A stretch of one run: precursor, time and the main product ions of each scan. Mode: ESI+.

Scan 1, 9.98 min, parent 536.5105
(95.086,2.59%) (123.118,2.17%) (226.253,31.74%) (251.907,2.19%) (252.267,100.00%) (252.315,2.63%) (253.272,21.22%) (254.266,2.09%) (272.268,2.87%) (283.287,2.79%) (293.124,2.67%) (298.273,13.07%) (299.276,5.80%) (410.790,2.13%) (426.797,2.33%) (533.524,2.33%) (534.498,2.15%)

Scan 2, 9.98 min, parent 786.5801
(105.066,4.19%) (131.078,3.71%) (155.086,3.63%) (178.003,3.89%) (181.105,4.02%) (184.072,7.82%) (185.991,4.46%) (194.996,4.98%) (197.081,4.37%) (219.025,4.02%) (257.186,3.67%) (257.219,3.71%) (328.296,4.24%) (354.243,3.67%) (368.356,7.56%) (403.291,3.80%) (489.251,3.84%) (499.357,3.84%) (511.314,5.11%) (542.322,4.28%) (601.388,4.02%) (611.523,3.76%) (613.480,3.71%) (617.412,4.37%) (642.517,3.71%) (673.458,4.37%) (674.466,20.57%) (675.437,4.76%) (675.481,3.76%) (746.528,3.80%) (765.537,4.63%) (782.536,5.24%) (783.524,9.30%) (783.572,9.65%) (784.571,23.45%) (786.592,100.00%)

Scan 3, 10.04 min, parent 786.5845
(164.009,7.15%) (195.002,17.20%) (210.069,2.68%) (257.073,2.30%) (263.092,2.68%) (273.104,2.65%) (327.216,2.87%) (347.720,2.97%) (353.111,3.05%) (361.232,2.76%) (382.310,2.28%) (421.232,2.49%) (427.232,2.49%) (441.247,2.49%) (451.231,2.55%) (507.265,3.64%) (548.372,2.33%) (562.331,7.96%) (622.081,2.20%) (641.513,2.49%) (642.512,3.81%) (643.513,3.08%) (672.446,3.94%) (673.415,2.55%) (674.447,13.83%) (675.467,3.27%) (711.817,2.22%) (739.492,3.03%) (741.513,4.18%) (765.493,2.30%) (782.543,34.59%) (783.545,32.64%) (783.615,4.39%) (784.563,30.74%) (784.863,2.73%) (786.580,100.00%)

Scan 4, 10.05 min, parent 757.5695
(97.101,3.41%) (107.087,4.98%) (120.965,8.42%) (195.002,34.06%) (197.076,6.38%) (211.096,3.88%) (221.115,4.58%) (265.254,5.41%) (267.129,3.51%) (306.202,6.38%) (355.274,6.78%) (381.297,21.62%) (382.302,9.75%) (403.278,3.34%) (415.211,4.75%) (431.213,3.61%) (431.240,4.58%) (432.228,10.22%) (515.376,10.06%) (561.385,3.67%) (563.495,4.84%) (589.509,3.34%) (592.494,3.48%) (615.488,6.51%) (616.486,3.98%) (645.445,12.43%) (646.451,9.22%) (691.518,3.64%) (711.521,3.61%) (713.454,7.35%) (713.494,4.61%) (754.473,4.88%) (754.515,5.75%) (755.501,6.55%) (755.553,5.21%) (757.567,100.00%)

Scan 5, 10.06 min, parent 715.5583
(109.093,6.02%) (123.120,5.66%) (133.058,6.02%) (137.068,10.84%) (161.079,6.78%) (180.072,7.41%) (191.132,5.73%) (222.047,6.85%) (239.244,8.95%) (242.083,7.06%) (265.250,5.66%) (282.283,14.48%) (311.292,6.51%) (313.260,9.23%) (339.293,9.72%) (400.269,5.87%) (413.273,12.03%) (414.258,6.51%) (414.296,8.11%) (417.313,9.37%) (418.319,12.94%) (523.335,5.66%) (551.504,14.97%) (577.516,100.00%) (578.532,35.67%) (579.495,5.66%) (601.463,9.58%) (601.497,11.68%) (669.411,9.79%) (698.538,7.14%) (699.545,7.14%) (711.541,9.09%) (712.542,12.45%) (713.477,6.02%) (713.562,7.55%) (715.566,82.03%)

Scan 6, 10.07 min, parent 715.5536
(95.080,7.51%) (111.125,7.07%) (135.111,7.32%) (137.065,32.57%) (148.051,6.36%) (164.017,6.23%) (165.004,5.84%) (167.990,5.52%) (184.976,8.48%) (204.017,7.90%) (216.142,6.62%) (239.047,12.27%) (239.235,16.70%) (241.063,5.65%) (241.125,6.93%) (250.129,6.23%) (282.270,8.99%) (289.213,5.59%) (321.238,7.07%) (339.289,11.30%) (400.271,7.00%) (413.264,10.85%) (414.267,13.75%) (417.292,19.26%) (551.511,5.84%) (563.499,8.61%) (573.486,5.78%) (577.510,100.00%) (578.510,21.19%) (601.469,25.63%) (711.254,5.52%) (711.515,10.28%) (711.555,8.41%) (712.492,20.94%) (713.541,11.94%) (715.543,56.25%)

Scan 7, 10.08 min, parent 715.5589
(101.067,8.50%) (109.096,11.81%) (111.107,14.36%) (135.115,14.18%) (137.066,94.58%) (137.129,12.92%) (173.128,11.55%) (179.033,8.41%) (180.066,18.35%) (216.008,9.09%) (239.220,9.01%) (239.247,13.34%) (265.258,13.51%) (282.271,22.34%) (308.280,7.82%) (343.092,7.65%) (343.186,7.39%) (400.282,8.58%) (401.301,7.39%) (413.279,23.28%) (414.264,15.04%) (417.310,31.86%) (418.267,9.77%) (523.460,7.56%) (576.507,11.13%) (577.522,93.36%) (578.520,40.87%) (601.482,19.20%) (660.455,7.82%) (697.535,9.34%) (698.507,7.56%) (711.517,7.90%) (712.522,20.56%) (713.009,7.39%) (713.523,19.71%) (715.567,100.00%)

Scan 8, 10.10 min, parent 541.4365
(120.950,10.16%) (210.126,4.81%) (228.110,12.83%) (236.050,13.37%) (259.135,9.80%) (261.119,37.79%) (262.139,17.29%) (275.055,14.61%) (282.278,14.44%) (382.918,12.66%) (401.218,7.13%) (401.278,100.00%) (409.232,13.55%) (449.368,8.73%) (459.953,6.60%) (538.434,10.16%) (538.536,11.58%) (539.411,9.27%) (539.442,11.94%) (539.469,13.01%) (539.536,9.45%) (541.430,64.89%)

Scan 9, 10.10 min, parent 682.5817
(97.074,6.74%) (114.053,4.03%) (114.084,3.78%) (115.087,66.55%) (116.072,20.52%) (133.100,5.08%) (141.068,4.83%) (159.075,9.29%) (226.229,4.61%) (305.295,3.32%) (333.289,5.51%) (339.296,3.75%) (349.278,6.34%) (350.261,6.68%) (351.293,31.47%) (352.289,19.23%) (353.286,6.06%) (367.285,3.69%) (368.286,6.56%) (369.308,28.81%) (370.306,5.11%) (373.279,100.00%) (374.283,11.14%) (378.300,4.64%) (378.324,4.15%) (379.294,4.00%) (385.290,3.60%) (385.309,5.69%) (387.302,4.24%) (396.323,3.54%) (413.313,5.88%) (663.567,3.81%) (679.554,7.75%) (679.607,6.25%) (680.547,4.37%) (682.581,10.93%)

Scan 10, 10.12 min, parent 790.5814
(95.090,6.27%) (110.038,6.66%) (124.939,5.16%) (198.900,5.22%) (198.971,23.83%) (216.982,8.55%) (235.099,5.48%) (239.143,6.73%) (271.110,6.20%) (282.098,4.70%) (300.193,7.64%) (340.273,6.27%) (352.130,4.83%) (381.308,7.64%) (441.177,8.75%) (463.232,4.76%) (465.262,7.70%) (506.274,5.81%) (538.205,5.61%) (563.338,4.83%) (566.301,4.96%) (678.475,15.01%) (679.432,7.44%) (679.512,5.03%) (695.557,5.87%) (697.130,5.16%) (730.518,4.76%) (784.581,5.03%) (786.510,10.83%) (786.553,13.32%) (787.025,8.16%) (787.561,12.01%) (787.625,9.14%) (788.510,14.36%) (788.557,12.99%) (790.587,100.00%)

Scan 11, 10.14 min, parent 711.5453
(115.084,13.16%) (116.077,6.05%) (123.115,5.25%) (133.099,6.12%) (137.071,7.23%) (147.112,6.73%) (151.110,7.54%) (189.089,5.31%) (192.149,5.37%) (219.079,5.44%) (247.184,5.37%) (295.002,6.36%) (343.228,21.00%) (355.288,5.68%) (356.282,5.13%) (377.302,9.33%) (378.294,8.89%) (393.289,5.37%) (399.299,41.75%) (400.297,8.15%) (412.259,5.44%) (413.272,75.44%) (414.270,8.34%) (415.294,5.74%) (417.318,7.84%) (444.359,5.19%) (565.364,5.56%) (589.523,9.88%) (601.489,6.30%) (610.502,5.44%) (611.493,12.84%) (612.472,5.50%) (708.601,14.03%) (709.419,7.84%) (709.577,12.35%) (711.538,100.00%)

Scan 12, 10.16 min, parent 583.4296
(120.962,15.72%) (149.131,7.95%) (175.016,11.75%) (187.065,19.62%) (187.086,5.74%) (188.078,8.13%) (205.088,5.83%) (217.118,6.01%) (231.059,5.48%) (260.143,6.80%) (261.120,30.91%) (262.121,11.40%) (278.151,6.80%) (282.277,6.45%) (295.142,8.48%) (366.965,5.65%) (401.227,11.04%) (401.277,48.85%) (402.274,16.52%) (408.149,5.04%) (483.343,11.40%) (484.362,7.07%) (498.256,7.24%) (498.359,6.09%) (498.449,5.57%) (499.356,8.13%) (541.434,100.00%) (542.446,41.97%) (543.437,9.54%) (555.427,10.69%) (558.024,7.60%) (581.244,12.19%) (581.331,4.77%) (581.500,10.33%) (581.600,6.63%) (583.438,40.38%)

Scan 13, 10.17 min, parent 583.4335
(137.137,5.34%) (187.074,19.30%) (189.060,2.89%) (261.120,12.96%) (263.116,3.56%) (267.272,3.73%) (273.078,3.67%) (282.292,4.84%) (300.053,3.73%) (303.137,4.00%) (355.301,5.40%) (391.984,2.89%) (401.271,38.82%) (402.269,17.86%) (419.300,3.89%) (441.280,4.62%) (483.333,12.73%) (484.327,6.29%) (485.294,3.45%) (485.345,2.89%) (498.355,7.06%) (506.391,3.34%) (537.365,3.62%) (541.423,100.00%) (542.363,3.89%) (542.419,26.86%) (542.456,20.86%) (543.403,5.00%) (543.443,9.06%) (565.575,3.17%) (568.458,3.73%) (580.468,4.45%) (580.607,6.40%) (581.552,8.51%) (581.618,2.56%) (583.425,13.90%)

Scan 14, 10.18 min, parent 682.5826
(111.077,5.34%) (115.086,100.00%) (116.067,18.91%) (116.086,10.08%) (117.077,6.55%) (133.094,5.90%) (157.095,5.11%) (159.072,12.87%) (222.111,4.83%) (236.227,5.44%) (237.213,6.09%) (325.267,4.46%) (333.288,8.08%) (349.281,6.55%) (351.250,8.40%) (351.297,45.00%) (352.290,30.42%) (353.079,7.29%) (353.276,10.36%) (365.314,5.71%) (367.296,7.53%) (369.304,27.69%) (370.312,17.04%) (373.286,7.53%) (379.310,5.20%) (383.333,6.09%) (385.304,4.50%) (387.309,8.54%) (388.331,5.29%) (396.331,5.06%) (403.295,5.44%) (423.299,4.55%) (586.493,4.69%) (655.528,6.87%) (679.580,9.94%) (682.576,18.02%)

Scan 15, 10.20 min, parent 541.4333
(120.965,10.30%) (160.876,4.06%) (167.985,3.62%) (215.164,5.12%) (261.119,28.59%) (262.126,4.56%) (263.112,3.81%) (297.131,3.68%) (298.107,6.18%) (337.786,4.56%) (365.711,4.81%) (371.352,5.18%) (401.222,4.87%) (401.275,47.56%) (402.279,13.42%) (419.293,4.75%) (442.966,3.87%) (449.199,4.87%) (463.158,3.31%) (467.234,2.25%) (493.227,2.31%) (539.560,2.87%) (541.429,100.00%)

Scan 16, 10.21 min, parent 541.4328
(123.118,9.48%) (224.064,5.96%) (261.123,45.85%) (284.353,5.28%) (305.172,7.23%) (401.279,52.78%) (401.334,8.99%) (401.437,6.16%) (402.285,40.09%) (404.196,4.89%) (410.840,5.18%) (415.297,9.78%) (419.257,5.57%) (442.281,6.55%) (499.350,6.74%) (508.337,5.28%) (512.467,8.99%) (538.530,17.40%) (539.513,5.28%) (539.544,4.59%) (541.432,100.00%)

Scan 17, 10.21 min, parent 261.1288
(112.056,14.23%) (118.006,13.42%) (119.080,13.57%) (171.036,4.31%) (184.083,10.93%) (192.861,12.74%) (221.168,12.74%) (244.106,10.60%) (261.126,100.00%)

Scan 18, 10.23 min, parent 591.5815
(103.116,10.36%) (121.104,10.82%) (124.013,8.40%) (149.129,8.40%) (168.001,15.19%) (197.076,9.78%) (224.206,8.86%) (239.221,8.63%) (240.241,8.75%) (252.244,11.05%) (280.267,10.36%) (310.297,11.16%) (324.321,54.44%) (325.330,16.22%) (326.324,9.32%) (336.331,39.94%) (336.832,8.40%) (337.336,12.66%) (341.181,9.55%) (341.338,100.00%) (342.357,39.01%) (353.349,89.40%) (354.320,7.71%) (354.356,15.19%) (381.415,9.09%) (449.253,14.27%) (449.286,20.02%) (450.272,8.17%) (450.341,14.38%) (531.308,8.28%) (587.523,12.08%) (588.560,18.64%) (589.347,14.16%) (589.435,17.72%) (589.529,16.92%) (591.590,30.27%)

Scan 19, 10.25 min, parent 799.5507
(97.098,8.83%) (101.077,8.83%) (115.092,8.09%) (117.064,8.00%) (139.111,5.78%) (198.983,6.52%) (201.055,6.60%) (213.051,9.33%) (215.960,6.19%) (228.088,6.27%) (229.072,7.26%) (237.223,6.02%) (251.046,8.99%) (255.089,6.19%) (263.235,7.34%) (266.057,6.11%) (339.192,7.01%) (377.391,5.94%) (419.327,6.52%) (433.238,6.43%) (475.193,6.27%) (476.189,6.52%) (522.214,7.34%) (649.453,6.35%) (679.456,6.85%) (705.519,100.00%) (705.605,7.84%) (706.529,39.60%) (707.513,12.71%) (723.549,9.24%) (734.493,6.85%) (781.536,33.01%) (782.524,7.26%) (796.566,6.27%) (797.545,13.78%) (799.555,25.07%)

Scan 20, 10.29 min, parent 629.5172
(109.077,2.58%) (109.094,2.97%) (115.086,22.72%) (161.076,1.62%) (237.218,7.14%) (238.222,1.47%) (278.173,1.92%) (302.174,2.70%) (309.110,2.01%) (333.303,2.46%) (346.252,1.89%) (351.294,8.70%) (352.209,2.58%) (373.212,1.89%) (373.281,70.80%) (374.291,11.43%) (375.291,3.15%) (435.181,3.15%) (449.283,2.76%) (499.320,1.74%) (528.420,2.67%) (557.349,1.89%) (580.236,1.47%) (589.429,4.38%) (626.357,1.74%) (626.573,3.30%) (627.504,2.34%) (629.520,100.00%)

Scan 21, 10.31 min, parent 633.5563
(97.059,4.85%) (115.059,4.96%) (115.088,100.00%) (116.093,11.63%) (135.116,8.71%) (142.046,3.80%) (147.064,5.62%) (198.047,5.51%) (228.135,3.69%) (237.214,4.80%) (268.206,4.57%) (272.225,4.96%) (297.254,4.80%) (305.287,4.41%) (323.259,4.30%) (333.294,19.96%) (341.334,3.80%) (351.296,40.89%) (352.309,8.05%) (354.342,4.14%) (359.119,3.92%) (369.305,10.64%) (370.311,5.35%) (373.284,5.40%) (374.264,9.81%) (375.278,5.13%) (377.315,6.23%) (449.282,4.19%) (453.232,5.35%) (454.280,4.41%) (589.404,4.96%) (630.482,7.60%) (630.533,13.84%) (630.593,4.35%) (631.440,6.06%) (631.505,8.71%)

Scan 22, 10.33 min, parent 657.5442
(115.094,4.53%) (117.092,2.62%) (359.314,2.44%) (373.285,31.27%) (374.290,11.00%) (375.299,3.25%) (377.329,2.79%) (399.252,2.44%) (399.301,6.40%) (400.308,5.50%) (655.445,3.50%) (655.542,100.00%) (657.553,14.31%)

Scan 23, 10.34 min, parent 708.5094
(115.086,4.98%) (377.318,2.91%) (383.148,2.81%) (395.327,3.37%) (413.273,7.56%) (439.190,10.06%) (440.177,2.71%) (440.209,5.67%) (495.194,4.46%) (495.267,95.46%) (496.273,25.56%) (497.275,5.81%) (551.329,100.00%) (552.333,43.87%) (553.335,4.97%) (607.389,85.01%) (608.398,30.22%) (609.400,9.89%) (610.428,3.17%) (663.449,66.99%) (664.450,19.23%) (665.450,7.73%) (686.475,2.01%)

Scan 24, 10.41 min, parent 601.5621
(247.028,0.73%) (309.125,2.11%) (463.304,0.69%) (469.783,0.64%) (500.937,0.77%) (515.838,0.76%) (533.014,1.20%) (558.007,0.80%) (561.374,0.87%) (579.592,1.29%) (596.717,0.92%) (598.073,0.91%) (598.481,0.91%) (598.640,1.23%) (599.116,1.09%) (599.402,0.64%) (599.457,0.81%) (599.527,1.15%) (599.571,0.81%) (599.791,0.84%) (601.562,100.00%)

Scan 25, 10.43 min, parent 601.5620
(142.991,0.74%) (209.197,0.65%) (251.800,0.80%) (341.348,0.63%) (371.214,0.73%) (385.210,0.72%) (416.281,0.72%) (463.331,1.02%) (526.966,0.78%) (527.356,0.92%) (536.906,0.57%) (562.445,0.79%) (597.600,0.51%) (598.508,0.72%) (598.535,0.86%) (598.913,0.70%) (599.354,0.74%) (599.453,0.86%) (599.488,0.75%) (599.541,0.66%) (601.568,100.00%)

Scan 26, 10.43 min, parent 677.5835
(97.078,6.24%) (115.086,100.00%) (116.068,21.56%) (135.115,6.05%) (137.070,8.29%) (159.069,7.81%) (219.212,5.36%) (263.232,11.17%) (331.311,5.12%) (333.290,8.39%) (335.301,6.05%) (349.277,8.73%) (351.288,12.29%) (352.279,12.63%) (359.302,22.78%) (360.293,8.15%) (360.325,5.85%) (369.304,15.76%) (377.305,28.30%) (378.304,31.37%) (379.307,9.17%) (379.337,6.00%) (380.308,8.93%) (395.322,25.90%) (396.322,15.47%) (397.327,18.54%) (413.324,21.70%) (414.350,8.39%) (495.264,6.63%) (535.454,10.49%) (537.295,4.97%) (551.322,5.95%) (607.392,11.22%) (657.520,7.07%) (674.547,13.07%) (675.539,5.61%)

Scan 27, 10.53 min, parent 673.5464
(115.085,87.45%) (116.104,17.92%) (117.095,14.28%) (118.073,16.85%) (123.117,12.81%) (137.066,58.64%) (263.241,13.07%) (294.275,11.32%) (307.300,24.79%) (350.367,15.64%) (351.299,17.52%) (352.296,27.49%) (353.282,32.74%) (354.293,16.58%) (355.279,14.55%) (359.302,21.42%) (367.354,21.84%) (371.264,11.46%) (371.297,15.23%) (371.326,11.72%) (377.308,41.77%) (377.372,11.59%) (391.245,11.05%) (413.335,31.01%) (535.469,15.50%) (558.431,13.75%) (559.464,34.50%) (607.489,11.86%) (670.492,13.48%) (670.536,26.83%) (670.581,28.17%) (670.706,15.37%) (671.440,21.02%) (671.549,13.07%) (671.604,19.27%) (673.552,100.00%)

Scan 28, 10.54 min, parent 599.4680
(112.114,7.10%) (233.063,5.66%) (270.241,6.90%) (286.170,4.91%) (337.199,4.57%) (401.208,2.32%) (401.281,3.07%) (415.256,4.98%) (415.295,4.03%) (419.822,3.07%) (449.269,2.12%) (460.313,3.96%) (485.330,4.10%) (555.461,13.79%) (556.455,6.76%) (583.451,5.12%) (596.513,5.39%) (596.612,4.91%) (596.636,4.85%) (596.836,3.96%) (597.131,1.98%) (597.501,7.51%) (599.468,100.00%)

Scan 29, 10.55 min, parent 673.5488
(115.083,49.15%) (116.067,27.83%) (116.085,13.64%) (117.092,16.38%) (123.114,11.46%) (137.066,83.64%) (137.100,14.32%) (139.107,13.40%) (351.299,13.98%) (352.303,39.06%) (353.285,17.30%) (353.315,21.77%) (354.280,10.77%) (359.307,13.51%) (367.367,16.72%) (370.312,14.89%) (371.333,12.94%) (372.252,14.89%) (373.273,10.65%) (377.310,15.00%) (389.251,12.60%) (391.281,14.66%) (391.317,14.66%) (395.330,11.57%) (397.338,19.81%) (535.474,18.21%) (559.467,43.65%) (561.460,11.00%) (631.622,17.41%) (640.472,16.04%) (669.528,13.17%) (670.562,32.42%) (671.406,26.00%) (671.523,19.59%) (671.565,23.02%) (673.547,100.00%)

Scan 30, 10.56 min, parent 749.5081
(101.070,5.97%) (129.068,4.83%) (133.105,6.99%) (135.114,5.91%) (139.120,6.73%) (164.010,9.84%) (167.982,6.73%) (176.993,5.21%) (207.038,5.46%) (232.057,5.78%) (266.269,6.61%) (304.214,6.16%) (313.194,5.27%) (327.120,6.35%) (339.289,7.31%) (461.337,5.15%) (492.253,4.89%) (550.510,5.08%) (552.488,5.15%) (575.494,6.04%) (591.477,5.46%) (604.551,17.66%) (605.516,6.99%) (607.527,7.24%) (615.505,7.05%) (634.495,6.73%) (669.458,21.41%) (670.442,14.10%) (671.514,9.34%) (702.174,5.46%) (711.504,6.35%) (712.635,5.40%) (746.473,12.90%) (746.620,6.04%) (747.704,8.26%) (749.510,100.00%)

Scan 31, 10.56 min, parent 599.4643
(115.086,5.42%) (143.046,5.87%) (180.115,4.68%) (270.243,5.42%) (291.949,3.71%) (311.292,3.20%) (334.287,4.16%) (340.362,3.34%) (359.002,5.05%) (401.271,7.80%) (402.271,4.75%) (417.312,3.57%) (433.403,4.75%) (485.214,3.57%) (499.381,2.67%) (555.430,5.72%) (555.479,7.28%) (556.468,2.67%) (556.490,3.57%) (557.467,2.67%) (573.320,3.71%) (580.440,3.42%) (596.530,4.68%) (596.606,10.25%) (596.882,3.86%) (597.601,3.86%) (599.469,100.00%)

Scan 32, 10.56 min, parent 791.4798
(95.091,18.76%) (149.135,10.39%) (173.081,13.02%) (194.986,11.79%) (196.057,10.54%) (198.976,90.23%) (210.994,12.25%) (259.088,9.92%) (272.148,10.70%) (311.215,13.02%) (327.227,22.79%) (338.327,9.61%) (351.252,9.77%) (390.185,15.81%) (399.341,13.49%) (409.318,13.49%) (465.250,10.24%) (480.202,13.18%) (493.196,10.08%) (507.302,11.47%) (509.204,15.20%) (510.229,11.79%) (511.209,10.70%) (515.280,13.49%) (516.506,10.85%) (575.551,10.70%) (603.563,9.61%) (721.569,11.79%) (725.544,16.13%) (758.453,9.77%) (787.517,14.73%) (788.505,31.79%) (788.574,25.42%) (789.507,30.22%) (789.555,29.76%) (791.484,100.00%)

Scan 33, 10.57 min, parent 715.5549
(95.086,6.57%) (137.040,6.43%) (137.067,53.47%) (138.076,6.23%) (163.157,8.69%) (191.073,10.19%) (217.196,6.70%) (239.234,10.39%) (265.253,6.57%) (313.268,8.89%) (343.225,7.59%) (399.294,11.08%) (400.283,23.05%) (413.271,16.42%) (414.280,26.27%) (415.294,10.33%) (417.338,8.89%) (418.293,10.47%) (461.222,6.98%) (552.987,6.29%) (577.515,39.94%) (578.523,17.79%) (599.489,6.16%) (601.481,23.80%) (602.489,19.29%) (671.376,6.16%) (694.522,6.16%) (698.517,8.83%) (699.417,6.02%) (699.575,6.84%) (711.477,6.09%) (711.529,14.43%) (712.536,26.54%) (713.525,11.22%) (713.586,7.93%) (715.564,100.00%)

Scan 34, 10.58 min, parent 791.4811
(111.114,7.19%) (124.935,7.00%) (135.113,6.71%) (139.962,10.83%) (143.006,8.63%) (167.979,18.12%) (198.971,54.05%) (199.977,11.41%) (206.936,7.86%) (208.018,6.71%) (216.099,7.67%) (227.788,6.71%) (281.182,7.09%) (327.223,24.73%) (328.197,9.30%) (365.042,7.96%) (373.250,6.90%) (394.073,6.52%) (413.185,7.19%) (441.226,6.71%) (441.251,6.33%) (487.251,9.78%) (506.270,10.16%) (515.264,11.12%) (515.293,6.71%) (606.525,8.44%) (627.948,7.29%) (672.543,7.09%) (725.542,32.59%) (726.569,6.90%) (731.477,6.62%) (787.630,8.53%) (788.536,33.54%) (788.876,6.90%) (789.543,22.53%) (791.490,100.00%)

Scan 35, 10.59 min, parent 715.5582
(97.098,7.61%) (109.098,9.12%) (120.966,6.60%) (137.067,51.46%) (138.074,6.04%) (138.998,5.48%) (151.142,6.77%) (168.077,8.28%) (182.213,5.04%) (187.116,4.81%) (205.090,4.76%) (309.289,5.60%) (361.225,5.04%) (399.293,9.12%) (399.383,8.51%) (400.267,6.77%) (400.293,8.84%) (413.266,35.13%) (414.269,26.07%) (415.261,12.37%) (417.302,27.59%) (418.256,6.66%) (418.310,10.24%) (552.531,5.04%) (563.495,5.32%) (577.509,56.35%) (601.464,18.58%) (602.480,10.19%) (677.022,4.81%) (698.517,6.60%) (711.521,18.36%) (712.507,27.59%) (712.563,5.93%) (712.661,5.76%) (713.529,21.37%) (715.555,100.00%)

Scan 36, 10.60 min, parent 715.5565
(99.112,7.84%) (117.066,7.84%) (124.092,6.42%) (137.068,69.68%) (138.064,6.42%) (149.129,8.59%) (164.004,10.46%) (177.017,7.24%) (192.111,6.65%) (243.149,8.89%) (332.222,8.81%) (352.280,7.17%) (399.293,16.72%) (402.267,6.50%) (413.276,21.73%) (417.302,20.91%) (418.326,19.04%) (430.296,6.72%) (551.511,13.67%) (563.494,9.78%) (577.508,29.27%) (578.527,9.26%) (601.479,28.37%) (602.498,7.99%) (671.413,12.62%) (672.421,8.96%) (673.024,7.02%) (697.548,10.46%) (698.538,10.61%) (711.468,6.42%) (711.536,24.79%) (712.519,26.51%) (712.545,23.23%) (713.517,10.90%) (713.559,13.96%) (715.562,100.00%)

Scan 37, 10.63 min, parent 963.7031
(157.087,4.97%) (203.078,6.20%) (225.050,2.69%) (307.269,4.24%) (376.939,3.99%) (431.225,3.18%) (449.182,4.57%) (473.258,6.11%) (477.187,6.68%) (684.042,4.16%) (688.448,3.02%) (719.476,4.07%) (733.524,4.32%) (737.531,3.26%) (763.500,13.28%) (764.457,4.48%) (764.532,7.01%) (791.497,4.07%) (795.467,3.34%) (846.599,8.15%) (853.383,3.91%) (899.716,5.13%) (915.458,2.12%) (919.989,3.42%) (931.619,3.26%) (934.799,3.02%) (935.495,2.61%) (940.865,2.77%) (959.685,3.59%) (960.109,7.42%) (960.244,4.24%) (960.596,2.20%) (960.706,2.77%) (961.866,2.61%) (962.064,3.02%) (963.708,100.00%)

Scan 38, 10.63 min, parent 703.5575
(121.107,12.67%) (137.067,69.53%) (141.120,17.38%) (142.944,11.49%) (164.025,11.93%) (165.168,17.68%) (203.133,14.58%) (221.084,13.26%) (241.030,12.52%) (242.205,9.57%) (253.193,9.57%) (258.955,11.05%) (265.253,11.34%) (266.249,10.46%) (275.146,10.75%) (332.306,11.05%) (337.113,9.13%) (347.251,10.90%) (378.288,17.38%) (385.308,11.05%) (389.293,9.42%) (391.295,26.51%) (405.314,10.31%) (417.300,12.08%) (449.178,10.02%) (561.490,48.75%) (562.489,35.21%) (564.549,12.52%) (589.471,54.35%) (590.475,45.21%) (591.497,14.72%) (690.799,11.49%) (700.587,25.63%) (701.273,12.52%) (701.567,34.47%) (703.550,100.00%)

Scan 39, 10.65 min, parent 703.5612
(95.090,12.26%) (121.101,10.59%) (133.100,8.62%) (135.118,8.93%) (137.068,100.00%) (167.992,7.58%) (177.161,9.34%) (179.071,7.79%) (181.136,6.75%) (219.208,11.84%) (233.221,9.24%) (235.245,8.31%) (266.254,7.68%) (282.335,11.63%) (294.290,6.65%) (359.295,6.85%) (373.273,14.43%) (385.258,9.24%) (391.288,23.57%) (395.318,10.38%) (413.331,15.16%) (417.345,10.28%) (418.306,7.89%) (423.349,7.48%) (438.195,8.31%) (487.504,6.96%) (561.481,69.14%) (562.492,14.33%) (563.484,10.28%) (570.441,9.34%) (589.475,21.80%) (590.479,10.90%) (687.529,7.68%) (690.030,8.62%) (700.547,21.91%) (701.543,6.96%)

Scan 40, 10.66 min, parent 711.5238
(115.082,6.13%) (116.071,3.21%) (116.090,3.47%) (137.069,30.40%) (159.090,3.21%) (181.083,3.76%) (239.239,4.02%) (257.113,3.55%) (281.186,3.64%) (343.221,5.79%) (344.237,5.67%) (353.250,3.21%) (366.279,4.53%) (368.308,3.21%) (378.303,3.55%) (400.281,4.14%) (411.320,3.59%) (413.273,56.59%) (414.278,14.97%) (415.256,3.76%) (415.287,3.72%) (417.301,4.06%) (485.323,3.38%) (495.289,4.14%) (551.356,3.30%) (589.506,3.42%) (589.543,5.37%) (601.486,7.19%) (607.395,3.64%) (612.535,3.42%) (671.428,7.02%) (707.792,4.23%) (709.493,4.31%) (709.552,9.26%) (709.700,4.44%) (711.526,100.00%)

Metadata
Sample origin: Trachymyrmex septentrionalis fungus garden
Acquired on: maXis
Preparation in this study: Fungus gardens extracted with dichloromethane:methanol 2:1; UltiMate 3000 UPLC, Kinetex C18 1.7 um 50x2.1 mm column, maXis Q-TOF, ESI positive.
Method: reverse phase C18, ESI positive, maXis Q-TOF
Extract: dichloromethane-methanol 2:1
Material: fungus garden
Latitude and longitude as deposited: 34.92 N, 79.35 W
Data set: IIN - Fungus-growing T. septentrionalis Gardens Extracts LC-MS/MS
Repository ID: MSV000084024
